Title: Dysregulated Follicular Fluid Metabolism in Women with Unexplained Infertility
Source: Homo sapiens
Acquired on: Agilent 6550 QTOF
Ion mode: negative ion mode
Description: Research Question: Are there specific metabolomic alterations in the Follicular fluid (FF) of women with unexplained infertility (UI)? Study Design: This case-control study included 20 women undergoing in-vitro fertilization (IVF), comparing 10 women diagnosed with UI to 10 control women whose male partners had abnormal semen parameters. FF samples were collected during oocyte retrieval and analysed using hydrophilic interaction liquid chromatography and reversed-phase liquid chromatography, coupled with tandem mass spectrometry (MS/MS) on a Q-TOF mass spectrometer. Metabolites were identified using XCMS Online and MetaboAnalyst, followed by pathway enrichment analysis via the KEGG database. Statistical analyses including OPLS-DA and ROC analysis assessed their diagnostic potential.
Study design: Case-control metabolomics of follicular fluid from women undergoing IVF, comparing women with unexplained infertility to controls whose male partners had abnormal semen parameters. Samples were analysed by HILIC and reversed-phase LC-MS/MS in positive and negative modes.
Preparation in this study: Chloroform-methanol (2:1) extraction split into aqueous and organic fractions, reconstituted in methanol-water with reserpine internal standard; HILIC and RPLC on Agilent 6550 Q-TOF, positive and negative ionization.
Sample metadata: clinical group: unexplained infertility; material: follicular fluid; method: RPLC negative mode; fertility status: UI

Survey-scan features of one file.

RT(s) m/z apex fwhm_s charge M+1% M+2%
344 184.949 6.5e2 32 - - -
344 324.119 6.0e2 13 - - -
347 265.844 3.2e3 186 - - -
347 155.862 2.6e3 257 - - -
347 236.991 1.7e3 50 - - -
347 372.990 1.6e3 16 - - -
347 262.850 1.2e3 163 - - -
347 470.996 1.0e3 9 - - -
347 507.239 9.2e2 26 - - -
347 168.868 7.7e2 37 - - -
348 340.991 1.9e3 64 - - -
348 402.996 1.7e3 20 - - -
348 178.989 1.7e3 13 - - -
348 384.989 1.4e3 18 - - -
348 282.996 1.2e3 17 - - -
348 525.012 7.0e2 16 - - -
348 160.913 6.9e2 38 - - -
348 200.917 4.6e2 9 - - -
348 316.126 4.6e2 10 - - -
350 263.847 5.3e3 156 - - -
350 491.250 2.6e3 14 1 38 -
350 198.995 1.0e3 57 - - -
350 495.007 8.8e2 33 - - -
350 459.174 8.1e2 18 - - -
350 576.265 7.8e2 22 - - -
350 183.876 7.2e2 34 - - -
350 434.229 7.1e2 22 - - -
350 367.122 7.0e2 10 - - -
350 533.209 6.7e2 8 - - -
350 176.832 6.7e2 70 - - -
350 661.212 5.7e2 16 - - -
350 131.886 5.4e2 35 - - -
350 450.226 4.7e2 8 - - -
351 205.835 2.4e3 188 - - -
351 619.158 1.2e3 42 - - -
351 150.858 1.1e3 50 - - -
351 434.005 9.5e2 47 - - -
351 176.990 8.1e2 25 - - -
351 519.005 8.0e2 27 - - -
351 463.204 4.6e2 19 - - -
